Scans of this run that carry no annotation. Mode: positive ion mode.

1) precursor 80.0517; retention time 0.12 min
MZ = np.array([50.020, 51.028, 52.037, 53.043, 78.038, 80.054])
I = np.array([48, 139, 9, 391, 91, 999])

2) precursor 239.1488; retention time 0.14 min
MZ = np.array([45.035, 84.963, 89.061, 91.060, 102.131, 134.948, 136.921, 158.958, 176.891])
I = np.array([533, 427, 999, 505, 535, 154, 155, 334, 704])

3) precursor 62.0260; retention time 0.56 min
MZ = np.array([40.022, 40.989, 41.990, 42.037, 49.988, 50.989, 50.998, 55.513, 60.512])
I = np.array([25, 276, 38, 178, 999, 80, 21, 40, 49])

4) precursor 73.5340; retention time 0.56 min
MZ = np.array([40.991, 41.033, 42.034, 46.511, 49.838, 49.990, 50.991, 53.023, 60.512, 61.016])
I = np.array([95, 49, 36, 57, 48, 999, 49, 111, 81, 60])

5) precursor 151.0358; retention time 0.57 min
MZ = np.array([66.021, 68.984, 86.993, 96.990, 110.010, 114.987])
I = np.array([312, 999, 25, 23, 319, 42])

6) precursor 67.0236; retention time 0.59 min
MZ = np.array([40.989, 41.028, 42.034, 43.019, 49.989, 50.990, 55.517, 56.965, 60.509])
I = np.array([39, 49, 195, 30, 999, 121, 34, 284, 105])

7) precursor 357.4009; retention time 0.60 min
MZ = np.array([84.959, 96.928, 140.917, 158.933, 170.928, 171.939, 186.924, 198.939, 214.916, 344.878])
I = np.array([244, 113, 347, 50, 305, 62, 125, 168, 999, 258])

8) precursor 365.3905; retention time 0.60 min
MZ = np.array([84.961, 96.927, 140.916, 158.932, 170.929, 186.924, 214.918, 215.920, 344.871, 344.893])
I = np.array([163, 75, 345, 29, 188, 62, 999, 63, 116, 42])

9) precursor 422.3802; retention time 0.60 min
MZ = np.array([84.961, 140.916, 158.930, 170.932, 198.940, 214.918, 215.915, 328.902, 344.875, 345.884])
I = np.array([101, 212, 28, 194, 105, 999, 67, 40, 230, 41])

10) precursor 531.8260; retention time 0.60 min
MZ = np.array([84.959, 140.919, 170.926, 198.939, 214.918, 232.931, 344.870, 458.857, 460.854, 474.829])
I = np.array([135, 93, 89, 53, 999, 47, 361, 168, 44, 356])

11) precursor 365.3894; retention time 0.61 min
MZ = np.array([84.961, 140.916, 158.928, 170.928, 186.918, 198.940, 214.918, 217.923, 232.927, 344.877])
I = np.array([150, 342, 56, 233, 38, 53, 999, 35, 21, 177])

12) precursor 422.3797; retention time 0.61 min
MZ = np.array([84.961, 140.918, 158.931, 170.931, 186.927, 198.940, 214.918, 328.898, 344.879])
I = np.array([146, 384, 72, 178, 41, 150, 999, 41, 568])

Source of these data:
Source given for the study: unidentified soil organisms
MS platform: TripleTOF 5600
Material: soil
Method: positive mode, TripleTOF 5600
Data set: Nitrogen deposition soil samples
Accession: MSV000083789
